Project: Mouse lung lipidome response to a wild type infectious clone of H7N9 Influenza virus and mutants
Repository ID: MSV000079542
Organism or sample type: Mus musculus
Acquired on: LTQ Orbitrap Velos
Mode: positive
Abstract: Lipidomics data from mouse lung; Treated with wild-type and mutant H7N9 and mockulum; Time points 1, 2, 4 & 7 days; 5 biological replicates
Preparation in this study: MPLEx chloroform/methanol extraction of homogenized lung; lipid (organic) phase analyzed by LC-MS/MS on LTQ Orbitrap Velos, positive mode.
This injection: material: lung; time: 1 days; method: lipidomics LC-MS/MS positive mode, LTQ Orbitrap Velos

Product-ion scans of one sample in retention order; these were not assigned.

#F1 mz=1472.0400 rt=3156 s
    526.508,9
    706.603,85
    720.706,11
    732.641,6
    765.680,6
    766.661,100
    767.969,5
    780.883,16
    796.619,4
    862.705,5
    873.489,5
    889.798,6
    949.767,6
    950.737,5
    1196.084,6
    1411.109,4
    1413.173,10
    1428.962,8

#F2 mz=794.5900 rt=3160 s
    183.977,100
    184.954,19
    186.041,4
    653.600,7
    735.541,15

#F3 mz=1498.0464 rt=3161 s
    731.701,10
    732.627,68
    746.750,9
    766.641,100
    767.671,11
    780.735,10
    792.806,4
    915.879,4
    949.754,14
    950.725,15

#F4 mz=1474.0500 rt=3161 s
    672.456,5
    690.456,6
    706.736,26
    707.613,6
    708.527,6
    716.658,100
    720.661,11
    722.648,6
    728.792,5
    730.761,12
    732.645,20
    742.728,20
    758.632,89
    759.454,5
    766.722,16
    767.639,29
    768.633,57
    772.773,9
    781.722,7
    782.649,19
    784.694,33
    798.875,12
    801.648,8
    926.947,5
    941.724,6
    1326.330,5
    1413.569,5
    1415.391,12

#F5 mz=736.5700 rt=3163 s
    184.072,100
    185.076,25
    186.076,10

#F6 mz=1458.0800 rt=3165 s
    692.612,100
    693.629,4
    706.670,18
    707.923,6
    716.553,9
    730.767,8
    734.821,9
    735.593,10
    737.656,7
    742.580,42
    756.609,11
    766.683,84
    767.463,14
    768.640,5
    780.796,7
    868.168,6
    875.307,10
    875.932,10
    949.412,7
    1232.949,4
    1440.366,7

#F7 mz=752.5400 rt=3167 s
    361.265,15
    362.271,25
    363.263,17
    364.251,78
    365.242,100
    366.252,55
    387.277,23
    388.264,52
    389.284,41
    390.247,61
    391.265,94
    392.263,57
    583.515,22
    609.582,5
    610.619,8
    611.548,54
    733.660,6
    734.553,81

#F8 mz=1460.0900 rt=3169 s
    476.349,6
    676.508,10
    692.769,26
    693.614,7
    716.698,11
    717.604,16
    718.779,100
    730.499,9
    742.674,32
    766.924,14
    767.817,45
    768.731,87
    782.636,7
    858.582,7
    875.630,18
    901.742,6
    908.627,5
    909.818,17
    950.753,8
    951.927,18
    952.838,10
    1401.427,14

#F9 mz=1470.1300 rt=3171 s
    734.659,60
    735.649,100
    736.609,52
    748.629,8
    749.664,14
    750.758,9
    918.710,7
    919.788,4
    1411.264,5

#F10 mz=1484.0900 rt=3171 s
    694.580,11
    716.669,84
    717.920,35
    718.685,93
    730.741,17
    732.851,10
    734.721,28
    735.846,33
    736.802,12
    737.628,16
    742.699,10
    746.724,13
    747.646,28
    748.666,14
    749.696,35
    750.680,45
    753.749,9
    762.620,19
    764.787,17
    766.748,46
    767.614,27
    768.624,100
    780.639,13
    782.773,19
    902.033,9
    1117.119,14
    1425.130,25
    1466.476,13

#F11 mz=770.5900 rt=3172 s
    184.014,100
    184.998,24
    186.014,8
    629.534,7
    711.643,4
    727.528,15

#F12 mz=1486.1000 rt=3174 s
    692.857,7
    717.700,9
    718.747,100
    719.629,21
    720.783,30
    734.819,25
    742.702,5
    743.688,6
    744.738,22
    749.705,6
    750.753,20
    752.772,13
    755.793,9
    762.690,4
    766.783,39
    767.709,15
    768.708,73
    769.543,24
    770.769,15
    782.795,10
    802.760,5
    951.865,17
    1119.271,11
    1120.861,9
    1128.957,12
    1172.923,6
    1203.005,10
    1427.388,8

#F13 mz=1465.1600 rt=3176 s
    731.720,55
    734.668,71
    745.728,4
    748.742,8
    917.718,100

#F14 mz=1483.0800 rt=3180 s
    734.626,32
    735.665,47
    736.787,43
    737.720,9
    746.763,15
    747.770,35
    748.664,100
    749.740,68
    750.803,8
    751.721,6
    761.818,4
    762.760,13
    763.716,5
    918.763,5
    932.784,5
    1116.715,7
    1424.285,9

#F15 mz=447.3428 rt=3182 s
    85.081,16
    99.090,17
    141.024,69
    148.961,5
    289.092,100
    307.156,29

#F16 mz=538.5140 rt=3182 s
    149.044,85
    150.043,20
    151.041,36
    167.054,21
    184.072,60
    221.083,12
    223.066,10
    264.266,31
    281.049,62
    282.049,30
    283.047,75
    299.060,97
    300.061,38
    301.057,100
    304.901,15
    309.307,6
    322.912,35
    328.958,8
    344.974,11
    346.970,32
    360.836,19
    361.022,21
    416.030,10
    417.033,75
    419.850,66
    453.857,12
    478.863,54
    479.861,14

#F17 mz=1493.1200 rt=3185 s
    574.486,5
    734.637,75
    735.616,66
    748.690,13
    749.656,11
    756.641,8
    757.594,22
    758.639,100
    759.628,87
    772.583,11
    773.609,11
    918.708,7
    942.777,4
    1434.166,8

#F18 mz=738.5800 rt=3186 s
    184.072,100
    185.076,46
    186.076,48
    187.080,12

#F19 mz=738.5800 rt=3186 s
    184.043,100
    185.027,58
    186.016,64
    187.002,15
    187.991,5
    679.546,10

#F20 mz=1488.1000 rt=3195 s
    571.510,7
    697.615,4
    749.713,5
    753.741,11
    754.682,20
    756.658,21
    1120.977,100
    1121.889,6

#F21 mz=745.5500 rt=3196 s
    184.008,100
    184.998,16
    478.511,10
    562.621,7
    604.654,13
    686.517,22

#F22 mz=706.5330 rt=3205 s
    184.058,100
    266.276,12

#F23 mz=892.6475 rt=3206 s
    292.251,5
    456.322,6
    515.609,5
    608.283,5
    651.647,12
    707.639,100
    708.666,5
    709.870,4
    719.617,5
    734.964,5
    735.838,12
    748.707,10
    750.935,10
    756.750,21
    805.749,7
    832.774,7
    833.570,12
    834.699,62
    836.705,5
    840.666,5
    847.703,6
    856.573,6
    857.773,10
    874.119,9
    874.788,41
    875.686,10

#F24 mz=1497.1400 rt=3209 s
    734.638,43
    735.651,100
    736.655,88
    737.649,28
    748.694,6
    749.668,13
    750.742,10
    751.708,6
    760.668,41
    761.673,96
    762.652,95
    763.652,40
    774.778,5
    775.639,14
    776.599,12
    777.636,7
    918.798,4
    919.757,5
    944.769,7
    945.755,7
    1129.263,6
    1130.132,22
    1438.273,13

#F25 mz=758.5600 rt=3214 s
    184.056,41
    574.595,13
    575.563,8
    697.833,14
    698.591,100
    699.535,58

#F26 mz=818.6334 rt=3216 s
    183.977,12
    633.652,8
    677.577,100
    758.539,6
    759.584,7
    760.630,32

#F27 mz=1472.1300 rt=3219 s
    124.999,10
    184.072,100
    185.076,22
    186.077,11

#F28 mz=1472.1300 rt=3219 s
    734.626,23
    735.613,69
    736.637,100
    737.628,71
    738.646,23
    749.643,10
    750.638,15
    751.681,9
    919.750,4
    920.792,6
    1413.263,7

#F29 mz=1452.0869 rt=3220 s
    692.719,6
    716.595,4
    717.798,11
    718.660,100
    732.761,9
    734.749,79
    735.697,6
    736.665,6
    748.763,12
    901.679,7
    917.761,9
    1393.284,7

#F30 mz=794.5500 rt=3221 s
    184.046,16
    651.668,5
    652.721,27
    653.642,100
    654.358,5

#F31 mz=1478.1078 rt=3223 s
    718.657,18
    734.613,58
    735.608,5
    743.722,7
    744.665,100
    748.732,11
    758.769,12
    760.627,11
    917.781,7
    927.715,4
    1419.235,6

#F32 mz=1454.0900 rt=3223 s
    718.794,24
    719.788,29
    720.619,79
    734.085,5
    734.702,100
    735.684,22
    736.686,10
    748.704,14
    749.761,4
    917.901,6
    1395.193,14

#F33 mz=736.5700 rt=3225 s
    184.072,100
    185.076,24
    186.076,10

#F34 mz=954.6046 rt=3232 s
    250.269,25
    322.216,26
    348.117,80
    370.256,64
    371.269,44
    372.217,26
    446.163,29
    475.807,26
    557.558,25
    565.658,19
    576.614,25
    597.651,27
    630.922,48
    651.620,50
    699.961,21
    734.629,29
    754.638,26
    760.407,27
    780.539,22
    794.572,20
    810.328,21
    872.719,27
    894.690,100
    895.694,27
    898.854,51
    904.907,26
    913.449,31
    936.839,78

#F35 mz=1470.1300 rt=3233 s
    734.599,60
    735.625,100
    736.623,60
    748.615,8
    749.618,16
    750.602,9
    918.739,5
    919.780,4
    1411.199,6

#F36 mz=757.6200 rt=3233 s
    146.981,62
    184.072,100
    552.503,25
    573.481,7
    574.484,50
    698.476,37

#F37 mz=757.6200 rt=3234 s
    184.052,37
    573.590,4
    574.554,12
    697.619,31
    698.552,100
    699.210,5
    739.733,6

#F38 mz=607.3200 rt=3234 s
    147.020,9
    147.116,11
    148.119,7
    159.020,4
    159.079,5
    165.030,5
    223.051,43
    224.054,37
    225.054,9
    226.069,5
    241.061,11
    242.064,9
    279.113,82
    280.116,100
    281.119,48
    297.124,12
    298.126,15
    299.130,9
    305.033,5
    306.035,5
    343.084,8
    344.088,14
    345.090,8
    361.094,6
    362.099,8
    363.099,5
    495.194,6
    607.319,18

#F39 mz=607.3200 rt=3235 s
    223.015,24
    223.988,18
    241.004,35
    242.019,27
    243.000,11
    272.170,12
    279.059,92
    280.075,100
    281.088,32
    297.074,32
    298.068,37
    299.058,16
    335.132,29
    336.163,53
    337.160,26
    343.080,13
    344.114,15
    353.168,15
    354.193,18
    355.233,10
    400.123,14
    438.118,15
    439.146,12
    493.206,14
    494.219,64
    495.187,53
    550.279,64
    551.292,89

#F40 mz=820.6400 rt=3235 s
    184.018,90
    635.631,4
    651.575,39
    677.580,5
    678.660,12
    679.662,100
    761.661,12
    762.686,46
    802.761,5

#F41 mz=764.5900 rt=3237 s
    184.072,100
    185.076,41
    186.076,44
    187.080,10

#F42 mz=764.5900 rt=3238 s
    183.997,100
    184.991,44
    186.017,42
    187.027,11
    623.546,9
    705.563,6
    721.638,5

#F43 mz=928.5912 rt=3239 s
    302.020,9
    330.368,22
    346.134,26
    348.198,11
    423.358,11
    479.420,13
    551.410,10
    563.713,11
    600.462,16
    604.968,13
    611.664,9
    616.352,11
    618.646,12
    678.520,16
    723.706,18
    735.132,12
    745.384,12
    761.792,20
    782.707,100
    783.740,12
    853.559,14
    854.663,20
    867.067,13
    869.448,14
    890.736,9
    896.551,20
    909.830,9
    910.875,53

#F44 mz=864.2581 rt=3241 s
    266.929,7
    281.030,18
    341.058,9
    355.096,100
    371.091,20
    429.087,22
    445.161,20
    503.096,27
    519.212,7
    577.137,18
    593.082,4
    782.678,10
    813.495,5
    815.132,91
    829.307,30

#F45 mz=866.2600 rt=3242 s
    281.007,10
    282.098,8
    341.026,6
    355.038,52
    356.052,30
    357.056,42
    371.211,9
    372.051,6
    373.128,9
    429.087,10
    430.196,7
    431.148,10
    445.134,14
    446.184,6
    447.115,15
    503.237,8
    504.159,8
    505.101,26
    521.245,6
    577.103,7
    578.023,5
    579.204,9
    681.707,5
    815.757,11
    817.188,100
    831.200,39

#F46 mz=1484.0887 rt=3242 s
    717.766,5
    722.693,14
    723.675,17
    734.797,36
    735.761,14
    736.660,11
    738.929,28
    748.623,48
    749.785,34
    750.793,100
    757.209,16
    762.002,4
    768.643,6
    776.704,17
    899.770,12
    908.652,6
    933.815,6
    1425.246,4
    1440.970,15
    1448.599,11

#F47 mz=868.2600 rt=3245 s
    281.158,7
    283.102,6
    341.016,4
    343.129,5
    355.035,24
    356.156,18
    357.045,37
    358.070,18
    359.040,11
    373.072,5
    375.156,4
    431.163,13
    432.144,6
    433.152,9
    445.209,6
    446.159,6
    447.218,15
    505.076,16
    506.176,7
    507.143,10
    521.221,5
    579.265,8
    580.186,5
    581.196,10
    817.969,9
    819.231,100
    833.303,35

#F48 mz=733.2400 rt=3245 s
    184.072,100
    185.077,6
    266.282,20
    292.297,10
    340.038,4
    388.474,4
    447.270,4
    500.439,4
    527.108,4
    529.700,5
    542.050,5
    572.629,5
    628.503,4

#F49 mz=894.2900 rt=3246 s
    268.002,7
    269.032,10
    281.114,20
    283.167,10
    341.055,12
    342.004,8
    355.080,88
    356.141,49
    357.038,74
    371.158,45
    372.120,8
    373.042,23
    429.251,14
    430.170,11
    431.208,15
    445.215,10
    446.237,9
    447.126,28
    503.104,20
    504.226,15
    505.191,23
    521.163,15
    578.178,7
    579.251,15
    816.054,28
    817.285,100
    831.367,31
    875.926,7

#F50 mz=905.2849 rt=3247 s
    276.005,24
    294.083,32
    353.260,31
    478.686,35
    565.335,40
    599.504,31
    627.635,69
    697.933,37
    716.432,27
    717.698,47
    734.237,25
    754.486,28
    761.553,40
    769.813,29
    782.444,23
    785.877,26
    819.771,30
    825.128,32
    841.707,26
    842.760,33
    844.668,58
    845.688,97
    859.925,36
    860.586,67
    863.486,24
    886.861,88
    887.688,100
    888.352,55

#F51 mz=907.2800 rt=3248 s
    280.235,23
    286.102,47
    319.191,17
    429.035,56
    430.137,97
    577.219,27
    589.630,35
    591.322,66
    592.519,20
    622.882,16
    631.809,16
    635.433,41
    638.321,28
    651.269,34
    663.607,21
    748.601,19
    787.672,26
    790.792,17
    823.136,41
    844.943,67
    846.550,23
    849.051,36
    859.725,18
    862.765,33
    871.928,63
    889.153,35
    889.755,100
    890.709,23
